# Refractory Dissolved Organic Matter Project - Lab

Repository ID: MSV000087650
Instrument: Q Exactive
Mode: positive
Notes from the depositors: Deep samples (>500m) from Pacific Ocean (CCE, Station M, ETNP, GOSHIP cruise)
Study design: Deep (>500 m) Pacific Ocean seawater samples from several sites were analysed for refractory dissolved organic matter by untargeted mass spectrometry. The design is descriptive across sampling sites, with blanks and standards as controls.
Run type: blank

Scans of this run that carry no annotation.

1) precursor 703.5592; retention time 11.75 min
- 613.562 (100);
- 703.558 (75);
- 611.544 (17);
- 657.566 (6);
- 152.024 (5)

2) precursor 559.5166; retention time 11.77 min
- 559.516 (100);
- 559.289 (14);
- 558.503 (1)

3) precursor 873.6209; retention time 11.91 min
- 455.312 (100);
- 441.296 (69);
- 315.158 (11);
- 135.152 (8);
- 703.736 (8);
- 111.954 (6);
- 239.857 (6);
- 327.890 (6);
- 610.995 (6);
- 707.809 (6);
- 618.647 (6);
- 137.919 (6);
- 164.055 (6);
- 369.907 (6);
- 300.334 (5)

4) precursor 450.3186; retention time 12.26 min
- 450.319 (100);
- 360.323 (98);
- 358.307 (19);
- 404.313 (9)

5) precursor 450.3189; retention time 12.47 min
- 360.323 (100);
- 450.318 (96);
- 358.307 (20);
- 404.312 (9)

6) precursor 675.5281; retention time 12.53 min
- 585.532 (100);
- 675.526 (71);
- 583.516 (16);
- 629.528 (8);
- 272.942 (4)

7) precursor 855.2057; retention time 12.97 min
- 855.202 (100);
- 577.514 (15);
- 599.508 (6);
- 551.506 (6);
- 275.078 (6);
- 847.516 (5);
- 465.516 (4);
- 621.165 (4);
- 677.957 (4);
- 340.739 (4);
- 188.973 (4);
- 183.148 (4);
- 270.166 (4);
- 637.810 (4);
- 259.795 (4);
- 392.238 (3);
- 98.059 (3)

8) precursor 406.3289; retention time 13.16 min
- 360.323 (100)

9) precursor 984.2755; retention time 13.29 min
- 299.061 (100);
- 167.055 (97);
- 239.094 (97);
- 301.058 (85);
- 361.025 (80);
- 359.028 (77);
- 300.061 (67);
- 241.091 (54);
- 225.042 (51);
- 91.057 (46);
- 360.030 (45);
- 240.095 (40);
- 357.068 (33);
- 302.060 (30);
- 355.070 (27);
- 362.026 (26);
- 227.041 (25);
- 356.068 (24);
- 149.044 (20);
- 168.055 (19);
- 169.052 (17);
- 226.043 (17);
- 346.975 (15);
- 417.035 (15);
- 114.073 (14);
- 227.021 (14);
- 363.025 (12);
- 358.067 (12);
- 221.084 (12);
- 345.978 (12);
- 285.009 (12);
- 303.021 (11);
- 416.038 (11);
- 303.058 (10);
- 344.975 (9);
- 190.070 (8)

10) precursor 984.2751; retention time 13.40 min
- 299.061 (100);
- 361.025 (79);
- 239.094 (78);
- 301.059 (74);
- 167.055 (71);
- 300.062 (69);
- 359.027 (61);
- 360.027 (52);
- 225.042 (40);
- 91.057 (36);
- 240.095 (36);
- 241.091 (35);
- 357.067 (34);
- 355.070 (28);
- 362.025 (27);
- 356.070 (22);
- 149.045 (22);
- 169.051 (21);
- 226.043 (19);
- 302.058 (18);
- 227.041 (18);
- 168.055 (16);
- 221.085 (15);
- 417.035 (14);
- 363.028 (14);
- 227.022 (13);
- 346.975 (12);
- 285.010 (11);
- 303.021 (10);
- 114.073 (10);
- 358.070 (10);
- 373.081 (9);
- 242.094 (8);
- 281.053 (8);
- 287.008 (8);
- 286.008 (7)

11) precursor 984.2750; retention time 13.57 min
- 299.061 (100);
- 239.094 (92);
- 167.055 (84);
- 361.025 (77);
- 301.058 (70);
- 359.028 (67);
- 300.061 (54);
- 360.028 (52);
- 225.042 (47);
- 240.095 (38);
- 357.068 (38);
- 241.092 (35);
- 91.057 (34);
- 355.069 (29);
- 362.026 (24);
- 149.044 (23);
- 227.040 (21);
- 302.058 (21);
- 356.069 (20);
- 169.051 (16);
- 358.068 (15);
- 226.042 (15);
- 168.056 (14);
- 363.022 (14);
- 346.973 (13);
- 221.084 (11);
- 287.007 (11);
- 303.056 (10);
- 417.035 (10);
- 242.092 (10);
- 345.976 (9);
- 285.009 (9);
- 303.019 (9);
- 375.078 (8);
- 281.050 (8);
- 431.089 (7)

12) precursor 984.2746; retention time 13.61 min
- 299.061 (100);
- 239.094 (93);
- 167.055 (82);
- 361.026 (79);
- 301.058 (75);
- 359.027 (71);
- 300.061 (58);
- 360.028 (54);
- 225.043 (43);
- 357.067 (41);
- 241.091 (37);
- 91.057 (34);
- 240.095 (32);
- 149.044 (32);
- 362.025 (29);
- 355.069 (28);
- 356.069 (24);
- 227.041 (21);
- 302.059 (19);
- 169.052 (19);
- 417.035 (17);
- 363.025 (16);
- 346.974 (15);
- 226.043 (13);
- 344.973 (12);
- 168.054 (12);
- 221.083 (12);
- 358.065 (12);
- 268.979 (10);
- 303.060 (10);
- 285.011 (9);
- 415.040 (9);
- 227.021 (9);
- 242.093 (9);
- 287.009 (9);
- 359.065 (8)

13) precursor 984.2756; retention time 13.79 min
- 299.061 (100);
- 239.094 (86);
- 301.059 (83);
- 167.055 (77);
- 361.026 (75);
- 359.028 (59);
- 300.061 (52);
- 360.027 (45);
- 225.042 (39);
- 241.091 (38);
- 240.095 (37);
- 91.057 (34);
- 357.066 (33);
- 355.069 (28);
- 362.027 (27);
- 149.044 (25);
- 356.070 (24);
- 227.041 (24);
- 302.060 (19);
- 169.051 (17);
- 226.043 (17);
- 363.022 (16);
- 168.054 (15);
- 285.008 (14);
- 346.972 (13);
- 221.084 (13);
- 345.978 (12);
- 417.039 (12);
- 344.978 (11);
- 358.069 (11);
- 227.022 (11);
- 303.021 (10);
- 242.094 (8);
- 228.042 (8);
- 286.012 (8);
- 287.009 (8)

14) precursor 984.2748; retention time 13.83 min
- 299.061 (100);
- 239.094 (98);
- 167.055 (81);
- 361.025 (81);
- 301.059 (79);
- 359.028 (63);
- 300.062 (59);
- 225.043 (58);
- 360.028 (57);
- 241.092 (43);
- 240.095 (37);
- 357.067 (35);
- 91.057 (34);
- 355.070 (33);
- 362.025 (29);
- 356.070 (27);
- 149.044 (24);
- 168.055 (24);
- 169.052 (22);
- 302.059 (21);
- 227.039 (20);
- 226.042 (18);
- 346.972 (17);
- 221.084 (16);
- 417.036 (14);
- 227.021 (14);
- 358.068 (12);
- 345.977 (12);
- 363.024 (12);
- 375.076 (11);
- 285.008 (10);
- 242.092 (10);
- 114.073 (9);
- 303.020 (9);
- 287.006 (9);
- 344.976 (8)

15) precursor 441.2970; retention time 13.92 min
- 441.300 (100);
- 315.155 (23);
- 171.006 (4);
- 315.124 (3);
- 121.145 (2);
- 132.104 (2);
- 306.289 (2);
- 101.082 (2);
- 356.766 (2);
- 65.011 (2);
- 246.993 (2);
- 262.324 (1);
- 86.112 (1);
- 101.067 (1);
- 77.897 (1);
- 99.099 (1);
- 103.092 (1)

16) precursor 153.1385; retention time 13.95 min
- 153.138 (100);
- 129.978 (16);
- 130.016 (13);
- 111.968 (10);
- 148.027 (5);
- 102.021 (2);
- 147.975 (2);
- 88.952 (1);
- 108.961 (1);
- 106.962 (1);
- 120.032 (1);
- 128.018 (1);
- 107.000 (1);
- 147.966 (1);
- 141.969 (1);
- 109.075 (1);
- 70.941 (1);
- 125.963 (1);
- 120.958 (1);
- 146.973 (1)

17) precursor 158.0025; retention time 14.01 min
- 125.002 (100);
- 106.991 (22);
- 148.018 (21);
- 97.007 (19);
- 130.007 (17);
- 158.002 (11);
- 120.023 (6)

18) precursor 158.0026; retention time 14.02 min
- 125.002 (100);
- 106.991 (23);
- 148.018 (21);
- 97.007 (19);
- 130.007 (17);
- 158.002 (11);
- 120.023 (6)
